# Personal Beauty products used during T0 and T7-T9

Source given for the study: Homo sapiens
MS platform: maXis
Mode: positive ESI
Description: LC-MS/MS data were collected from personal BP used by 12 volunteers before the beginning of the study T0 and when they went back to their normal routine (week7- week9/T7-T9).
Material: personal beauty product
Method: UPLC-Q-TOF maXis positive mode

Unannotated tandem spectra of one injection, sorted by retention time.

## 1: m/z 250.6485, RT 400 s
strong (>30%): 95.083 98.975 109.097 115.076 128.020 137.131 146.960 158.996 166.100 169.065 175.115 177.009 193.973 209.134 210.078 230.141 239.045 239.140 239.243 240.142 245.962 248.159
medium (5-30%): 100.991 115.093 154.996 173.011 193.934 227.962 240.047

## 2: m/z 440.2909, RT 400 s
strong (>30%): 129.053 148.088 165.077 220.860 230.141 239.043 313.212 335.977 348.726 357.230 364.090 372.241 384.714 385.310 386.310 397.201 403.130 403.306 405.185 416.008 421.317 435.284 440.296
medium (5-30%): 175.039 248.842 263.022 297.241 331.206 349.714 353.217 356.945 403.103 414.951

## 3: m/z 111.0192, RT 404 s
strong (>30%): 99.011 106.015
medium (5-30%): 106.847

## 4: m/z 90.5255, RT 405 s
strong (>30%): 79.018 87.004 88.022

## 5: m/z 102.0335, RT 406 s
strong (>30%): 78.946 79.018 88.022 97.025 100.034

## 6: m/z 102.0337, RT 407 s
strong (>30%): 79.017 88.024 97.025
medium (5-30%): 80.022

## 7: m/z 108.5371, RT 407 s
strong (>30%): 87.002 98.513
medium (5-30%): 95.512 99.975

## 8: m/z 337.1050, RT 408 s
strong (>30%): 337.106
medium (5-30%): 108.049 117.917 156.139 166.018 222.008 223.129 272.971 280.125 282.910 297.104 298.105 310.926 313.065 316.896

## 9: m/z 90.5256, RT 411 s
strong (>30%): 79.018 79.518 88.024 88.333 88.497
medium (5-30%): 88.696

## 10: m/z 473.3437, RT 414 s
strong (>30%): 473.345
medium (5-30%): 115.078 173.100 177.115 225.075 239.228 262.059 283.257 284.869 309.019 322.305 326.218 328.131 349.327 409.228 414.230 419.047 422.275 423.253 429.254 450.926 453.356 454.369 463.161 469.941 470.394
weak (<5%): 271.121 339.913 417.226 428.245 466.848 467.153 469.653 469.881

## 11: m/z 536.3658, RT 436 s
strong (>30%): 144.078 257.102 275.137 283.267 301.680 306.059 311.329 363.203 364.240 364.734 368.247 393.261 401.207 419.236 479.218
medium (5-30%): 109.099 129.054 183.072 201.077 201.149 269.236 283.294 308.994 328.174 363.176 364.196 365.252 367.254 425.288 437.152 457.157 477.157 490.397 533.313 534.829 536.371

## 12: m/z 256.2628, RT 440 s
strong (>30%): 256.263
medium (5-30%): 99.979 190.014 192.867 207.135 208.890 237.227 241.221 251.915
weak (<5%): 83.083 234.227
